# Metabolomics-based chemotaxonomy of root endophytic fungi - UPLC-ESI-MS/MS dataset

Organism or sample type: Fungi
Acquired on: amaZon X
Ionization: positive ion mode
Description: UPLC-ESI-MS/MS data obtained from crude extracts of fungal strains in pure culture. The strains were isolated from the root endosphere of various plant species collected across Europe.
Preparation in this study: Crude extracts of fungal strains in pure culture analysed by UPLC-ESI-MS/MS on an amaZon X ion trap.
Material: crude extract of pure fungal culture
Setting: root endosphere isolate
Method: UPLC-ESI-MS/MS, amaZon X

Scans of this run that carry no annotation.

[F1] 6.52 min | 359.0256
{194.882, 565}
{211.138, 430}
{217.153, 457}
{269.098, 333}
{270.244, 940}
{273.050, 474}
{275.095, 999}
{283.107, 965}
{299.100, 758}
{300.037, 678}
{301.122, 704}
{311.154, 380}
{313.004, 596}
{331.042, 525}
{331.251, 416}
{339.147, 590}
{340.996, 483}
{342.226, 365}

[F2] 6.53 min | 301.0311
{187.062, 187}
{189.094, 123}
{199.040, 148}
{213.115, 205}
{215.062, 296}
{227.112, 127}
{229.107, 999}
{230.046, 112}
{231.137, 484}
{243.062, 236}
{253.125, 123}
{255.143, 199}
{257.177, 120}
{258.067, 142}
{271.093, 207}
{273.154, 320}
{281.098, 276}
{283.159, 559}

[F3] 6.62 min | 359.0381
{205.242, 86}
{269.068, 129}
{273.099, 192}
{274.151, 118}
{275.078, 999}
{299.143, 125}
{311.199, 98}
{312.076, 106}
{313.189, 108}
{316.208, 100}
{321.214, 166}
{323.155, 164}
{329.248, 150}
{331.084, 100}
{339.066, 445}
{340.073, 127}
{341.157, 357}
{342.051, 84}

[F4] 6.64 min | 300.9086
{187.071, 154}
{199.062, 198}
{209.068, 132}
{211.122, 176}
{215.105, 291}
{217.058, 150}
{227.093, 602}
{229.096, 999}
{231.043, 387}
{243.097, 415}
{253.170, 289}
{255.229, 158}
{257.084, 133}
{271.122, 430}
{273.166, 166}
{281.128, 707}
{282.206, 180}
{283.131, 603}

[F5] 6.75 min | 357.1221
{199.045, 425}
{211.134, 326}
{214.178, 242}
{223.178, 278}
{245.074, 272}
{268.985, 391}
{273.070, 999}
{282.090, 290}
{298.084, 312}
{301.228, 324}
{309.836, 378}
{310.123, 909}
{311.150, 532}
{327.024, 244}
{327.192, 258}
{329.139, 943}
{338.991, 529}
{339.223, 289}

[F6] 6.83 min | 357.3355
{187.018, 111}
{255.020, 109}
{273.070, 359}
{285.110, 193}
{286.080, 253}
{286.993, 137}
{302.874, 120}
{309.991, 118}
{310.840, 108}
{311.178, 999}
{315.174, 149}
{327.229, 166}
{329.211, 293}
{330.135, 144}
{337.179, 353}
{338.120, 118}
{339.167, 982}
{340.101, 320}

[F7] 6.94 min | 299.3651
{161.050, 311}
{169.134, 93}
{197.185, 103}
{203.068, 152}
{211.138, 231}
{215.134, 182}
{225.092, 125}
{227.114, 204}
{229.087, 370}
{239.090, 374}
{243.129, 152}
{253.130, 391}
{257.100, 468}
{263.095, 94}
{271.186, 665}
{272.175, 114}
{281.138, 999}
{282.151, 125}

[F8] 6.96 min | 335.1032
{189.072, 46}
{201.153, 54}
{203.114, 107}
{205.146, 61}
{227.077, 57}
{229.130, 176}
{231.086, 82}
{245.084, 113}
{247.102, 74}
{257.138, 44}
{271.129, 172}
{281.140, 80}
{289.163, 204}
{299.138, 349}
{300.117, 61}
{315.147, 45}
{317.116, 999}
{318.124, 45}

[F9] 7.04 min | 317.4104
{175.074, 237}
{187.091, 183}
{189.114, 196}
{199.095, 221}
{201.090, 206}
{203.102, 821}
{215.096, 188}
{217.110, 293}
{227.064, 234}
{229.119, 500}
{231.087, 211}
{233.062, 214}
{245.078, 183}
{247.115, 277}
{271.151, 773}
{281.118, 178}
{289.150, 658}
{299.120, 999}

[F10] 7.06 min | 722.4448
{243.995, 119}
{257.992, 121}
{259.016, 144}
{284.027, 126}
{312.013, 144}
{314.016, 204}
{329.044, 169}
{371.105, 160}
{372.077, 146}
{389.112, 148}
{408.055, 200}
{434.062, 233}
{435.069, 999}
{436.052, 160}
{476.070, 146}
{634.154, 152}
{646.151, 125}
{704.209, 129}

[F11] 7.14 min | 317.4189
{175.114, 243}
{189.100, 303}
{199.136, 197}
{201.093, 332}
{203.127, 669}
{205.056, 186}
{217.113, 241}
{229.132, 521}
{231.086, 368}
{233.096, 201}
{245.068, 260}
{247.091, 317}
{271.153, 710}
{281.128, 210}
{289.150, 625}
{290.130, 170}
{299.136, 999}
{300.102, 257}

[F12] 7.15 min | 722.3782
{239.023, 217}
{293.866, 80}
{330.006, 134}
{353.913, 81}
{358.155, 124}
{367.079, 199}
{367.958, 94}
{369.162, 102}
{386.177, 172}
{387.137, 999}
{388.169, 136}
{389.081, 287}
{407.005, 97}
{407.687, 88}
{409.133, 100}
{435.087, 377}
{547.906, 88}
{646.232, 145}

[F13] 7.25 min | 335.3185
{199.093, 308}
{201.114, 72}
{203.108, 72}
{205.125, 64}
{211.117, 121}
{217.076, 80}
{227.127, 104}
{229.125, 212}
{243.064, 70}
{245.070, 102}
{247.135, 114}
{253.135, 145}
{271.162, 112}
{281.182, 87}
{289.162, 186}
{299.148, 410}
{317.118, 999}
{318.164, 107}

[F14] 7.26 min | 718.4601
{349.168, 247}
{357.172, 410}
{366.114, 335}
{367.040, 399}
{383.140, 213}
{385.097, 999}
{386.301, 215}
{465.205, 178}
{518.117, 328}
{570.171, 467}
{611.163, 176}
{617.163, 184}
{682.125, 182}
{683.189, 181}
{698.249, 278}
{699.169, 475}
{700.206, 690}
{701.311, 560}

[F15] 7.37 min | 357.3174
{245.020, 114}
{255.008, 89}
{264.991, 80}
{269.105, 121}
{270.077, 70}
{273.073, 999}
{274.095, 226}
{275.022, 59}
{279.788, 61}
{299.190, 78}
{300.967, 112}
{311.124, 92}
{311.276, 55}
{330.199, 110}
{337.121, 136}
{338.059, 78}
{339.106, 118}
{340.397, 56}

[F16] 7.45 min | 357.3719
{227.102, 65}
{244.998, 197}
{269.117, 162}
{273.079, 999}
{273.903, 64}
{274.135, 92}
{293.076, 86}
{295.167, 140}
{297.074, 62}
{300.048, 58}
{311.154, 57}
{315.077, 123}
{319.075, 108}
{322.196, 57}
{337.186, 77}
{338.137, 62}
{339.061, 72}
{340.242, 68}

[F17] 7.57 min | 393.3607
{149.119, 188}
{163.185, 676}
{189.063, 252}
{207.092, 160}
{241.159, 191}
{243.126, 211}
{245.133, 999}
{246.085, 166}
{283.133, 315}
{305.119, 169}
{309.151, 134}
{313.159, 369}
{323.159, 180}
{337.176, 881}
{338.163, 263}
{375.267, 939}
{376.200, 201}
{377.221, 134}

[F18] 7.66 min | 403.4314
{285.094, 124}
{299.088, 135}
{313.128, 95}
{315.195, 85}
{327.106, 752}
{328.122, 175}
{329.099, 500}
{330.150, 117}
{339.104, 197}
{343.161, 322}
{345.044, 103}
{356.142, 707}
{357.109, 288}
{359.153, 204}
{371.168, 999}
{372.127, 132}
{373.185, 522}
{385.174, 133}

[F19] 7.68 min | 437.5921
{185.117, 999}
{186.086, 106}
{245.160, 31}
{275.165, 40}
{313.109, 35}
{349.177, 45}
{365.231, 38}
{373.163, 40}
{381.164, 31}
{391.209, 45}
{393.279, 32}
{401.195, 77}
{408.249, 60}
{409.277, 70}
{418.235, 100}
{419.200, 289}
{420.179, 72}
{421.257, 97}

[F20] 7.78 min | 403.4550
{209.076, 276}
{241.032, 293}
{291.108, 434}
{293.105, 367}
{315.137, 340}
{327.092, 811}
{329.154, 523}
{343.197, 314}
{347.173, 403}
{356.096, 999}
{357.172, 458}
{358.159, 343}
{359.157, 298}
{371.159, 965}
{373.111, 490}
{375.188, 271}
{385.142, 874}
{386.206, 376}

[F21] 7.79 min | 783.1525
{277.173, 90}
{357.163, 133}
{403.210, 999}
{447.200, 131}
{451.241, 96}
{461.270, 76}
{529.263, 775}
{530.249, 271}
{531.273, 270}
{600.156, 72}
{652.107, 78}
{676.179, 85}
{722.177, 107}
{734.368, 72}
{763.217, 403}
{764.259, 237}
{765.272, 143}
{766.396, 125}

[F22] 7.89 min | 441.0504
{225.178, 78}
{227.126, 75}
{265.159, 103}
{283.129, 80}
{299.148, 128}
{353.182, 94}
{365.200, 83}
{377.277, 130}
{387.225, 93}
{393.235, 417}
{394.225, 114}
{395.268, 88}
{403.197, 126}
{405.233, 299}
{421.208, 600}
{422.218, 163}
{423.265, 999}
{424.269, 234}

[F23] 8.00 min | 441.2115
{263.157, 90}
{265.160, 82}
{267.151, 101}
{279.127, 109}
{283.131, 107}
{285.176, 114}
{297.104, 201}
{299.101, 99}
{377.268, 81}
{393.294, 235}
{395.244, 109}
{403.255, 219}
{405.256, 269}
{406.324, 111}
{421.247, 912}
{422.227, 390}
{423.242, 999}
{424.227, 187}

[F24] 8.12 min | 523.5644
{151.074, 415}
{195.043, 115}
{218.092, 94}
{239.045, 70}
{245.112, 229}
{246.157, 209}
{255.117, 181}
{261.098, 103}
{275.073, 999}
{276.080, 206}
{359.190, 417}
{360.220, 92}
{361.125, 451}
{373.237, 99}
{417.184, 74}
{503.171, 63}
{504.220, 201}
{505.283, 119}

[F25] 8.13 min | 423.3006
{227.107, 102}
{263.151, 103}
{279.113, 117}
{281.153, 131}
{293.163, 99}
{295.080, 249}
{309.159, 149}
{325.142, 89}
{347.177, 98}
{351.144, 318}
{369.120, 91}
{375.192, 107}
{387.309, 89}
{391.214, 339}
{403.221, 653}
{404.217, 158}
{405.256, 999}
{406.242, 227}

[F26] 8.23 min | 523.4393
{151.076, 411}
{195.032, 519}
{218.130, 197}
{225.058, 114}
{245.074, 242}
{246.152, 188}
{247.145, 75}
{253.020, 225}
{255.078, 149}
{275.125, 999}
{276.114, 92}
{293.126, 165}
{347.124, 152}
{359.220, 524}
{361.149, 224}
{373.262, 108}
{417.189, 86}
{504.282, 87}

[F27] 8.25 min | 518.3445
{175.060, 90}
{189.174, 124}
{199.086, 150}
{217.142, 999}
{218.142, 132}
{235.161, 940}
{252.125, 284}
{261.095, 156}
{266.014, 156}
{285.075, 222}
{357.059, 119}
{423.212, 305}
{424.183, 110}
{439.256, 96}
{440.095, 130}
{483.197, 89}
{499.132, 150}
{500.150, 670}

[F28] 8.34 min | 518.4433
{199.148, 120}
{217.125, 931}
{218.091, 114}
{235.117, 999}
{236.129, 138}
{252.131, 223}
{253.135, 105}
{261.239, 152}
{265.201, 130}
{266.104, 99}
{357.094, 116}
{422.887, 102}
{423.327, 103}
{439.180, 120}
{499.238, 215}
{499.738, 162}
{500.209, 417}
{501.162, 181}

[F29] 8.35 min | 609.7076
{325.230, 31}
{327.108, 36}
{339.147, 34}
{356.154, 36}
{357.145, 999}
{358.112, 115}
{359.135, 425}
{365.180, 32}
{373.235, 37}
{375.047, 31}
{496.162, 165}
{497.188, 59}
{527.270, 46}
{562.164, 38}
{567.192, 31}
{593.232, 54}

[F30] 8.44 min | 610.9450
{339.096, 66}
{357.122, 999}
{358.127, 260}
{359.134, 333}
{591.239, 53}
{592.246, 41}

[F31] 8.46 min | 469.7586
{286.078, 39}
{297.039, 512}
{298.091, 136}
{313.041, 45}
{327.146, 113}
{328.140, 49}
{339.182, 33}
{355.112, 999}
{356.126, 220}
{357.176, 275}
{359.160, 73}
{389.206, 37}
{407.297, 43}
{433.277, 42}
{435.261, 75}
{451.264, 182}
{452.190, 70}
{453.227, 137}

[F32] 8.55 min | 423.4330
{189.104, 62}
{243.109, 75}
{281.143, 86}
{295.202, 41}
{307.161, 69}
{309.224, 54}
{335.185, 172}
{339.164, 46}
{349.213, 66}
{351.175, 39}
{353.209, 183}
{354.171, 45}
{367.218, 52}
{377.271, 153}
{378.251, 45}
{403.264, 60}
{405.243, 999}
{406.232, 308}

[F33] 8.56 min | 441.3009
{163.177, 58}
{215.126, 52}
{243.125, 117}
{261.137, 112}
{283.184, 42}
{299.158, 67}
{323.207, 40}
{335.125, 97}
{353.163, 48}
{377.240, 131}
{378.310, 41}
{387.272, 63}
{405.231, 797}
{406.256, 231}
{421.197, 78}
{422.221, 42}
{423.270, 999}
{424.279, 163}

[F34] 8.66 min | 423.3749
{163.149, 60}
{261.111, 94}
{267.149, 75}
{281.154, 112}
{283.133, 341}
{299.150, 55}
{321.114, 70}
{335.214, 132}
{336.150, 64}
{349.219, 66}
{353.144, 199}
{367.213, 76}
{377.253, 185}
{387.203, 99}
{403.204, 64}
{404.257, 138}
{405.268, 999}
{406.236, 234}

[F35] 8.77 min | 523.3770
{151.048, 534}
{195.016, 178}
{203.108, 155}
{218.117, 447}
{224.993, 536}
{245.102, 362}
{246.146, 726}
{252.994, 417}
{255.162, 164}
{275.142, 999}
{276.156, 264}
{289.180, 414}
{293.086, 242}
{345.169, 390}
{359.164, 502}
{373.175, 666}
{375.226, 435}
{417.237, 432}

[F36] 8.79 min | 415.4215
{119.073, 999}
{120.155, 73}
{127.019, 61}
{133.056, 144}
{176.937, 56}
{246.990, 54}
{279.143, 80}
{281.107, 47}
{294.999, 116}
{296.120, 67}
{310.075, 50}
{315.188, 182}
{321.177, 97}
{385.318, 57}
{396.282, 103}
{397.153, 344}
{398.064, 48}
{404.665, 57}

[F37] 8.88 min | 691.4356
{357.153, 999}
{358.136, 118}
{359.015, 40}
{437.282, 270}
{438.259, 49}
{603.146, 32}
{627.289, 35}
{645.252, 40}
{673.275, 103}
{674.329, 31}

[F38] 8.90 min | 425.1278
{163.163, 37}
{245.112, 229}
{246.157, 42}
{281.087, 34}
{283.147, 87}
{295.141, 35}
{299.157, 58}
{309.290, 43}
{319.199, 34}
{325.293, 30}
{337.174, 185}
{338.172, 66}
{351.192, 86}
{389.231, 94}
{405.242, 79}
{407.277, 999}
{408.259, 282}

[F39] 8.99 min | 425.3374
{245.181, 86}
{267.165, 77}
{269.163, 50}
{283.143, 119}
{285.210, 72}
{295.172, 51}
{309.117, 46}
{323.116, 71}
{337.204, 127}
{349.217, 65}
{379.302, 106}
{388.188, 51}
{389.264, 145}
{395.247, 50}
{405.245, 176}
{406.222, 189}
{407.254, 999}
{408.294, 149}

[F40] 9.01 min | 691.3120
{357.181, 999}
{358.137, 190}
{437.300, 751}
{438.271, 180}
{439.221, 76}
{445.235, 64}
{527.227, 42}
{547.184, 69}
{575.221, 51}
{603.205, 40}
{619.180, 40}
{661.283, 86}
{663.313, 42}
{671.267, 37}
{672.034, 35}
{672.343, 46}
{673.228, 108}
{674.282, 48}

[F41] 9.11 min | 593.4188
{299.091, 60}
{327.144, 462}
{328.111, 92}
{329.153, 74}
{343.225, 98}
{355.028, 84}
{356.208, 248}
{357.144, 999}
{358.118, 186}
{373.225, 75}
{377.052, 66}
{506.154, 61}
{557.257, 65}
{558.228, 110}
{565.332, 123}
{574.218, 93}
{575.124, 146}
{576.124, 74}

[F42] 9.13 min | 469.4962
{297.094, 73}
{327.114, 43}
{355.131, 334}
{356.068, 44}
{357.135, 999}
{358.167, 119}
{359.129, 61}
{385.160, 96}
{407.200, 66}
{411.082, 38}
{423.221, 51}
{433.104, 43}
{435.314, 63}
{441.218, 58}
{450.255, 71}
{451.100, 67}
{451.337, 57}
{453.278, 93}

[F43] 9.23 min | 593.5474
{285.092, 70}
{288.031, 79}
{317.017, 96}
{321.076, 57}
{327.076, 850}
{328.104, 173}
{329.102, 110}
{331.096, 60}
{356.068, 250}
{357.107, 999}
{358.142, 241}
{359.137, 57}
{406.168, 62}
{546.301, 66}
{547.287, 88}
{549.178, 125}
{565.236, 160}
{576.211, 68}

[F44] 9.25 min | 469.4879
{247.192, 53}
{355.137, 93}
{356.118, 59}
{357.115, 999}
{358.139, 196}
{359.120, 43}
{373.145, 85}
{405.211, 47}
{407.264, 72}
{409.122, 52}
{423.315, 58}
{433.224, 51}
{434.259, 65}
{441.320, 99}
{450.199, 78}
{451.253, 188}
{452.222, 97}
{453.235, 107}

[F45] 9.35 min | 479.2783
{151.099, 340}
{185.184, 197}
{218.141, 674}
{231.115, 219}
{246.149, 999}
{247.082, 193}
{275.131, 871}
{293.147, 293}
{337.137, 257}
{359.176, 789}
{361.086, 264}
{373.190, 359}
{419.191, 297}
{433.293, 291}
{459.164, 473}
{460.142, 202}
{461.229, 330}
{462.329, 226}

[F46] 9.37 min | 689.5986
{275.182, 36}
{355.181, 49}
{357.152, 250}
{371.143, 46}
{373.114, 41}
{435.210, 51}
{437.278, 999}
{438.259, 227}
{527.355, 70}
{528.332, 33}
{529.249, 37}
{627.259, 35}
{643.197, 37}
{658.031, 38}
{671.028, 41}
{671.359, 39}
{672.255, 50}
{673.243, 42}

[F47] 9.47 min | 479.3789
{151.030, 51}
{246.131, 70}
{275.114, 102}
{293.126, 69}
{337.263, 999}
{338.290, 280}
{339.280, 39}
{359.154, 72}
{373.196, 32}
{419.336, 39}
{460.201, 121}
{461.301, 53}

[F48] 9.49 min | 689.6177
{341.140, 51}
{355.101, 65}
{357.112, 999}
{358.093, 235}
{435.132, 68}
{437.233, 995}
{438.243, 214}
{439.224, 70}
{452.119, 59}
{454.143, 151}
{517.375, 55}
{567.226, 52}
{573.274, 126}
{626.064, 50}
{662.272, 77}
{670.301, 254}
{671.226, 97}
{673.290, 49}

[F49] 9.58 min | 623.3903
{351.093, 97}
{357.107, 141}
{369.139, 422}
{377.216, 64}
{423.172, 999}
{424.138, 139}
{441.177, 195}
{477.233, 524}
{478.229, 74}
{495.222, 393}
{496.196, 121}
{509.191, 94}
{510.218, 41}
{551.166, 870}
{552.213, 169}
{569.229, 720}
{570.216, 192}
{591.311, 43}

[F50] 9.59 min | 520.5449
{184.045, 999}
{185.056, 85}
{472.834, 32}
{498.773, 39}
{502.290, 870}
{503.284, 252}
{504.273, 50}

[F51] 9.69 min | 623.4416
{311.127, 173}
{357.121, 715}
{369.129, 322}
{371.195, 288}
{377.108, 225}
{423.164, 999}
{441.208, 182}
{477.178, 364}
{495.246, 482}
{551.156, 587}
{569.178, 437}
{579.187, 223}
{586.256, 305}
{588.262, 207}
{604.208, 771}
{605.205, 586}
{606.474, 175}
{607.308, 187}

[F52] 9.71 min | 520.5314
{184.041, 313}
{500.430, 42}
{501.253, 36}
{502.349, 999}
{503.283, 304}
{504.341, 39}

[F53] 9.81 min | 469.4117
{223.092, 95}
{299.129, 39}
{357.132, 999}
{358.126, 220}
{373.126, 39}
{385.163, 119}
{451.248, 70}
{452.193, 32}
{453.198, 81}

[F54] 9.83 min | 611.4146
{330.154, 100}
{332.140, 999}
{333.129, 200}
{334.177, 183}
{357.172, 459}
{358.178, 134}
{373.152, 128}
{375.170, 149}
{499.236, 228}
{500.219, 124}
{539.200, 134}
{540.245, 66}
{553.205, 96}
{554.273, 66}
{564.246, 77}
{591.246, 102}
{592.304, 108}
{593.255, 83}

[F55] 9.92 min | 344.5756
{102.088, 828}
{103.112, 55}
{120.117, 942}
{121.092, 64}
{244.980, 66}
{268.313, 66}
{282.264, 79}
{300.310, 999}
{301.357, 131}
{307.334, 31}
{325.362, 68}
{327.097, 33}

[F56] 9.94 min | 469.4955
{223.152, 125}
{232.058, 196}
{339.165, 133}
{357.154, 999}
{358.102, 214}
{373.105, 237}
{383.159, 125}
{385.131, 226}
{423.236, 115}
{424.178, 151}
{431.177, 168}
{435.233, 136}
{450.280, 200}
{451.249, 566}
{452.010, 121}
{452.274, 321}
{453.260, 254}
{461.257, 128}

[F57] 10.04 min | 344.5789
{102.131, 635}
{120.117, 999}
{121.025, 85}
{163.144, 88}
{183.022, 61}
{230.204, 78}
{244.985, 414}
{248.178, 101}
{255.307, 72}
{288.939, 73}
{300.268, 757}
{314.900, 75}
{319.178, 114}
{325.270, 147}
{326.260, 189}
{327.183, 174}
{330.149, 63}
{333.178, 58}

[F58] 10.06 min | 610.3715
{315.080, 53}
{317.173, 468}
{357.148, 401}
{358.153, 97}
{359.183, 188}
{373.144, 268}
{374.108, 122}
{375.123, 179}
{377.339, 999}
{378.363, 199}
{413.418, 66}
{441.192, 63}
{497.241, 54}
{539.204, 72}
{547.322, 46}
{590.987, 51}
{592.247, 64}
{593.328, 89}

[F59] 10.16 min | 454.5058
{313.268, 365}
{314.235, 57}
{393.146, 40}
{394.145, 33}
{436.229, 999}
{437.236, 217}

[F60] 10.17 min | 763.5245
{315.926, 63}
{423.152, 143}
{440.151, 57}
{441.199, 175}
{491.116, 78}
{495.098, 68}
{519.203, 161}
{545.234, 78}
{563.193, 130}
{635.239, 107}
{665.220, 119}
{691.227, 359}
{692.161, 107}
{719.321, 999}
{720.342, 312}
{721.318, 96}
{744.287, 161}
{745.422, 69}

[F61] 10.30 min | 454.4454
{205.082, 128}
{217.049, 99}
{283.119, 96}
{313.141, 216}
{337.171, 136}
{353.242, 153}
{383.043, 125}
{393.304, 141}
{401.022, 119}
{407.127, 96}
{409.265, 413}
{410.271, 115}
{419.210, 118}
{434.206, 581}
{435.262, 647}
{436.221, 999}
{437.242, 503}
{438.276, 92}

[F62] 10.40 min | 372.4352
{116.147, 594}
{117.082, 47}
{282.263, 330}
{283.233, 118}
{300.270, 999}
{301.276, 232}
{329.125, 38}
{336.151, 33}
{337.187, 40}
{348.776, 34}
{353.139, 38}
{354.341, 226}
{355.399, 92}
{362.772, 31}

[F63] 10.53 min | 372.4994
{116.113, 246}
{177.071, 42}
{280.196, 51}
{282.268, 112}
{283.262, 999}
{284.217, 143}
{300.259, 355}
{310.252, 49}
{317.246, 106}
{327.156, 47}
{335.276, 259}
{336.237, 141}
{353.247, 752}
{354.106, 108}
{354.333, 160}
{355.053, 144}
{355.976, 191}
{357.047, 61}

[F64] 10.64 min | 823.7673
{369.077, 108}
{423.174, 330}
{477.170, 201}
{478.204, 97}
{551.177, 96}
{569.141, 489}
{570.208, 109}
{623.223, 999}
{624.224, 274}
{641.214, 96}
{677.338, 293}
{678.296, 72}
{695.268, 199}
{751.259, 283}
{752.319, 150}
{753.271, 78}
{769.287, 517}
{770.282, 162}

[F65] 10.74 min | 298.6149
{121.041, 35}
{136.022, 33}
{137.115, 56}
{172.866, 38}
{175.158, 59}
{183.123, 924}
{184.088, 102}
{186.050, 60}
{213.130, 39}
{227.084, 76}
{233.160, 75}
{236.990, 52}
{251.317, 74}
{255.130, 41}
{261.227, 108}
{279.204, 999}
{280.191, 75}
{281.286, 59}

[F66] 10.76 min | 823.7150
{423.184, 260}
{488.202, 308}
{569.218, 287}
{623.258, 532}
{677.308, 276}
{729.180, 331}
{747.294, 999}
{748.286, 406}
{751.333, 276}
{761.346, 287}
{769.249, 348}
{776.941, 272}
{785.238, 190}
{803.459, 272}
{804.414, 296}
{805.397, 398}
{806.304, 265}
{821.569, 277}

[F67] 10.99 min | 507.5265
{183.160, 111}
{243.109, 207}
{271.224, 124}
{311.197, 106}
{327.272, 107}
{350.071, 166}
{375.268, 101}
{381.120, 999}
{382.141, 327}
{421.214, 343}
{422.286, 164}
{444.221, 103}
{471.141, 113}
{484.301, 127}
{489.292, 202}
{490.261, 210}
{490.531, 99}
{491.231, 220}

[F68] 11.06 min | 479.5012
{185.114, 273}
{338.206, 50}
{339.279, 42}
{371.267, 418}
{372.276, 93}
{419.265, 999}
{420.266, 346}
{421.324, 51}

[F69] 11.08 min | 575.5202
{293.125, 73}
{323.205, 104}
{335.125, 62}
{344.962, 75}
{411.287, 59}
{447.227, 103}
{455.320, 999}
{456.276, 253}
{461.244, 70}
{465.227, 113}
{495.275, 243}
{541.285, 339}
{544.091, 62}
{553.934, 70}
{556.268, 151}
{557.168, 65}
{567.289, 67}
{573.385, 75}

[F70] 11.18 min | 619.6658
{499.339, 999}
{500.337, 317}
{501.253, 35}
{539.350, 178}
{540.327, 70}
{585.290, 39}
{600.352, 35}

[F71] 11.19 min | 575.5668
{308.303, 112}
{324.259, 129}
{333.155, 133}
{391.178, 112}
{392.089, 113}
{393.172, 156}
{455.321, 981}
{456.301, 625}
{457.321, 126}
{495.259, 999}
{531.352, 228}
{539.321, 172}
{541.248, 232}
{556.184, 310}
{557.304, 245}
{557.704, 149}
{558.272, 129}
{558.856, 189}

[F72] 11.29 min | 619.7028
{228.115, 205}
{393.120, 298}
{437.180, 495}
{499.332, 999}
{500.320, 650}
{518.710, 218}
{520.199, 459}
{539.347, 615}
{548.244, 216}
{598.209, 255}
{599.893, 227}
{600.321, 220}
{601.115, 236}
{602.276, 338}
{603.248, 395}
{611.209, 316}
{611.796, 258}
{612.341, 376}

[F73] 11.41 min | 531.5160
{235.990, 112}
{275.034, 110}
{289.897, 202}
{293.102, 177}
{316.287, 229}
{349.171, 249}
{350.082, 103}
{439.679, 150}
{467.147, 184}
{484.056, 117}
{485.184, 114}
{487.304, 319}
{497.429, 138}
{512.244, 999}
{513.267, 267}
{514.369, 167}
{515.320, 140}
{524.291, 150}

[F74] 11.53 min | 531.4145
{166.084, 61}
{254.053, 51}
{349.165, 83}
{433.309, 80}
{439.203, 53}
{440.273, 57}
{440.772, 80}
{447.190, 78}
{448.147, 86}
{458.241, 57}
{475.241, 72}
{490.981, 74}
{497.237, 61}
{511.312, 395}
{512.335, 999}
{513.185, 108}
{513.392, 49}
{514.233, 131}
